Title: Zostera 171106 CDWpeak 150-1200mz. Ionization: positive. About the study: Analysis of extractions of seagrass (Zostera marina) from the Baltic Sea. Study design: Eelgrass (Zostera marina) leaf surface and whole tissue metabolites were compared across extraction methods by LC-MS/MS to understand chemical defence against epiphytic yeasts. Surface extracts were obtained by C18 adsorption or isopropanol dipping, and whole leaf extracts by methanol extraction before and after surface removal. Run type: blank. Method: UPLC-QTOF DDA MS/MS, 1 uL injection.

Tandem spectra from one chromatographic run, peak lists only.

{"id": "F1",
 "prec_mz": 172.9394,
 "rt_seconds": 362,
 "data": [[168.878,54],[158.962,36],[158.002,999],[155.997,40],[155.154,42],[154.993,49],[152.002,64]]}

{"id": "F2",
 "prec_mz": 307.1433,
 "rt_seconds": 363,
 "data": [[184.886,999]]}

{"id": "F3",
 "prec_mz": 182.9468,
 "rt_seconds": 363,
 "data": [[178.173,397],[167.009,301],[166.993,493],[165.986,530],[158.076,301],[151.076,999]]}

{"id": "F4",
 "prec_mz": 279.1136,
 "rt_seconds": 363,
 "data": [[263.197,71],[262.230,119],[262.219,142],[261.222,999],[243.217,248],[243.203,95],[241.882,168],[241.053,193],[240.076,163],[239.148,160],[239.138,80],[223.166,86],[209.151,146],[201.048,170],[195.910,108],[195.136,208],[177.124,97],[173.135,150],[167.140,97],[165.127,126],[163.154,108],[161.135,75],[161.126,71],[153.129,169],[151.149,74],[151.142,77],[151.110,74]]}

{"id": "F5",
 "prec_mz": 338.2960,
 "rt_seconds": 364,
 "data": [[322.327,56],[322.313,55],[321.319,305],[303.307,277],[301.077,999],[299.122,40],[297.133,39],[267.128,36],[198.183,37],[177.166,77],[163.146,31],[153.128,33]]}

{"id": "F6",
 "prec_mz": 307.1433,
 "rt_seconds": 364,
 "data": [[292.206,586],[291.194,477],[273.186,999],[225.081,383],[184.883,469]]}

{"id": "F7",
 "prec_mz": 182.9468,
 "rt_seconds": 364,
 "data": [[177.961,281],[168.100,254],[165.129,999],[155.974,281],[151.069,411]]}

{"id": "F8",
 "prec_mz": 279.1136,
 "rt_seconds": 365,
 "data": [[261.221,999],[243.221,148],[243.212,178],[242.293,159],[241.883,682],[241.056,325],[240.890,149],[240.064,193],[239.897,164],[239.141,406],[233.227,263],[213.900,151],[213.885,290],[201.048,353],[200.865,177],[200.005,213],[195.912,148],[195.175,153],[195.135,164],[181.123,254],[173.135,190],[167.144,240],[165.123,190]]}

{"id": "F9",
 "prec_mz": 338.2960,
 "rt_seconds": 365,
 "data": [[323.167,50],[322.318,67],[321.318,402],[303.307,252],[303.295,64],[301.142,58],[301.076,999],[299.157,34],[299.123,33],[297.132,31],[259.023,36],[258.102,52],[258.090,47],[240.232,45],[165.167,31],[163.151,43]]}

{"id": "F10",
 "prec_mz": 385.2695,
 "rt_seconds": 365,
 "data": [[385.270,426],[371.220,182],[369.296,279],[368.305,955],[368.288,999],[343.202,549],[339.230,262],[339.218,223],[326.269,224],[324.329,545],[303.069,230],[301.080,200],[281.849,200],[274.154,242],[268.275,364],[268.263,569],[250.037,206],[245.864,236],[209.030,249],[203.174,303],[195.106,260],[187.125,252],[186.127,879],[173.020,363],[164.060,491]]}

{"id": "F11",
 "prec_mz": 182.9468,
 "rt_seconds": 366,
 "data": [[181.113,489],[173.219,530],[165.991,530],[165.052,489],[164.068,612],[158.959,469],[155.089,999],[151.035,612]]}

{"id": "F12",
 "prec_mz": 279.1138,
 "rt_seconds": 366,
 "data": [[243.058,350],[241.882,999],[241.008,237],[239.148,710],[238.977,593],[201.047,645],[195.907,367]]}

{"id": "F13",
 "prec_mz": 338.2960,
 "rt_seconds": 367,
 "data": [[322.318,96],[321.317,289],[304.311,62],[303.306,208],[301.146,82],[301.078,999],[299.117,115],[261.263,43],[259.093,34],[258.095,191],[226.066,54],[205.193,32],[191.181,51],[184.182,39],[184.019,76],[170.002,75]]}

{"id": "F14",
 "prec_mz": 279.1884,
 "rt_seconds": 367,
 "data": [[265.250,328],[261.219,601],[243.216,453],[241.891,366],[241.882,728],[240.895,349],[239.145,730],[238.980,559],[213.888,528],[201.047,999],[196.893,382],[195.910,328]]}

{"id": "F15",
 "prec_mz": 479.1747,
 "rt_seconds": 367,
 "data": [[471.967,31],[463.173,30],[460.162,41],[397.168,37],[397.117,48],[351.170,35],[350.174,95],[350.160,105],[349.165,999],[344.961,46],[328.182,47],[327.195,32],[327.173,54],[323.150,47],[321.133,220],[251.108,50],[227.078,30],[226.071,94],[184.019,39]]}

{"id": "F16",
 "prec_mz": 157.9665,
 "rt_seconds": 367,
 "data": [[155.163,781],[155.136,999]]}

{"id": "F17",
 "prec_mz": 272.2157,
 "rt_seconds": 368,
 "data": [[257.200,999],[254.250,868],[234.209,330],[230.250,448],[222.946,345],[163.155,375],[155.149,494]]}

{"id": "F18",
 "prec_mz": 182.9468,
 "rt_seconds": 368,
 "data": [[170.137,500],[170.068,711],[165.973,636],[165.060,999],[154.955,439]]}

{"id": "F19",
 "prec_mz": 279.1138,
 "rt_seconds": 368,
 "data": [[241.884,940],[239.154,389],[239.144,885],[213.887,456],[201.048,999],[200.002,307],[196.914,304],[195.913,536]]}

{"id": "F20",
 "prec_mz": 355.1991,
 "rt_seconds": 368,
 "data": [[355.197,126],[338.170,71],[337.194,81],[323.250,159],[315.100,116],[314.081,132],[313.128,115],[313.096,175],[310.166,75],[309.262,58],[296.909,120],[296.294,100],[296.264,81],[295.894,166],[279.221,56],[277.098,75],[275.891,53],[273.803,56],[272.885,202],[272.117,91],[255.264,85],[254.873,214],[254.251,999],[254.241,299],[250.062,60],[227.069,127],[226.065,494],[225.145,77],[224.081,62],[197.995,58],[195.106,55],[185.036,58],[185.019,64],[184.017,111],[183.062,81],[170.005,130]]}

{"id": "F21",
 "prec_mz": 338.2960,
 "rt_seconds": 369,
 "data": [[322.326,40],[322.315,49],[321.316,687],[304.311,80],[303.308,539],[301.142,100],[301.087,541],[301.072,999],[300.087,49],[299.119,132],[298.240,60],[296.268,37],[280.264,37],[265.142,56],[258.890,66],[258.098,114],[258.085,127],[254.244,43],[247.250,37],[247.166,39],[226.221,39],[226.078,64],[226.066,122],[219.213,81],[212.053,53],[207.209,46],[205.198,37],[184.022,69],[163.149,41],[155.988,60],[151.146,37],[151.117,42]]}

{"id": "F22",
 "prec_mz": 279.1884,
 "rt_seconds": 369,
 "data": [[265.249,233],[241.886,563],[239.145,999],[201.052,660],[201.037,181],[200.006,189]]}

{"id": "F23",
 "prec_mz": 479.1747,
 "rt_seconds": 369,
 "data": [[398.100,33],[350.163,136],[349.164,999],[327.180,68],[327.172,36],[322.136,53],[321.137,133],[321.123,103]]}

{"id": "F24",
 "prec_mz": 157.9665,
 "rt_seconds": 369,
 "data": [[158.154,859],[158.122,10],[158.096,999],[158.072,9],[158.004,311],[157.995,62],[157.165,9],[157.138,12],[157.102,19],[157.082,77],[157.041,13]]}

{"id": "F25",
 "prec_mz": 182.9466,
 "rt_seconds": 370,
 "data": [[169.048,785],[168.041,517],[165.056,999],[158.186,767]]}

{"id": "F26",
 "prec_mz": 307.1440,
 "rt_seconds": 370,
 "data": [[294.297,644],[270.135,627],[268.915,979],[265.204,697],[229.104,856],[226.928,732],[225.912,810],[184.885,999],[184.874,759],[163.087,856]]}

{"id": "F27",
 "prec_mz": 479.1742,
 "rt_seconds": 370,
 "data": [[351.169,49],[350.187,75],[350.163,133],[349.164,999],[349.144,85],[328.190,45],[327.181,104],[321.140,147],[321.124,69],[299.140,35]]}

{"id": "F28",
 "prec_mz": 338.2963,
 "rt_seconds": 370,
 "data": [[323.187,65],[323.176,32],[322.326,74],[322.310,38],[321.317,299],[304.315,39],[303.307,283],[301.150,55],[301.077,999],[247.245,30],[241.076,53],[226.215,34],[163.147,32]]}

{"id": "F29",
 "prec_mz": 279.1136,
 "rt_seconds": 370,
 "data": [[265.255,447],[261.226,262],[247.245,256],[241.897,385],[241.884,675],[240.978,427],[239.145,999],[239.079,288],[238.980,395],[223.174,301],[218.928,275],[213.884,251],[201.047,994],[195.917,390]]}

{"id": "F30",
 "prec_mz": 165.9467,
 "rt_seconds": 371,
 "data": [[155.979,999]]}

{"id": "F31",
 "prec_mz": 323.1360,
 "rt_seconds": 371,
 "data": [[307.215,69],[307.195,117],[291.197,61],[286.107,98],[285.290,67],[285.163,143],[285.147,59],[285.103,999],[284.296,320],[284.154,86],[284.104,124],[284.059,67],[283.086,100],[243.887,199],[243.119,95],[242.114,58],[241.888,136],[233.187,73],[203.182,73],[182.053,61]]}

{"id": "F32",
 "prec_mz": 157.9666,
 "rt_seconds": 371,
 "data": [[158.189,10],[158.154,674],[158.121,16],[158.096,999],[158.067,10],[158.002,480],[157.977,10],[157.137,15],[157.110,16],[157.100,61],[157.088,28],[157.074,8],[157.059,8],[157.020,8],[157.005,8]]}

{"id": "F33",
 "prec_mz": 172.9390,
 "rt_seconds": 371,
 "data": [[158.962,67],[158.088,99],[158.007,999],[157.996,182],[155.065,62],[154.965,62],[154.110,96]]}

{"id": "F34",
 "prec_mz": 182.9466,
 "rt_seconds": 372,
 "data": [[174.119,574],[166.053,808],[165.129,731],[165.118,914],[165.059,638],[155.090,999],[155.073,574],[154.099,659],[151.070,659]]}

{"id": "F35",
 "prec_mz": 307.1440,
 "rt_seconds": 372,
 "data": [[307.147,728],[293.283,446],[291.099,462],[249.075,344],[225.916,337],[185.892,569],[184.887,999],[179.075,338]]}

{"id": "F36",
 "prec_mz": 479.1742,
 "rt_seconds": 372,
 "data": [[350.168,101],[349.164,999],[327.183,96],[321.134,221],[321.122,67]]}

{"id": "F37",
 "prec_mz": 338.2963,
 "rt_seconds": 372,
 "data": [[323.187,74],[322.319,99],[321.315,224],[303.305,180],[301.146,58],[301.076,999],[299.145,34],[299.051,62],[298.048,54],[297.046,103],[295.032,41],[265.152,32],[265.141,72],[259.072,44],[259.058,31],[257.053,41],[226.219,41],[177.053,104]]}

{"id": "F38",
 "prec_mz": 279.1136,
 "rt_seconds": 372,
 "data": [[239.146,36],[237.175,80],[236.173,999],[235.171,98],[201.047,37]]}

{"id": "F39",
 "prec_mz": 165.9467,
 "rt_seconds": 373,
 "data": [[155.971,999]]}

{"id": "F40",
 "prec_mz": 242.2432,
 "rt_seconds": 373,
 "data": [[207.174,194],[204.165,147],[203.105,999],[189.161,244],[184.879,152],[159.973,158],[156.019,137],[155.003,182]]}
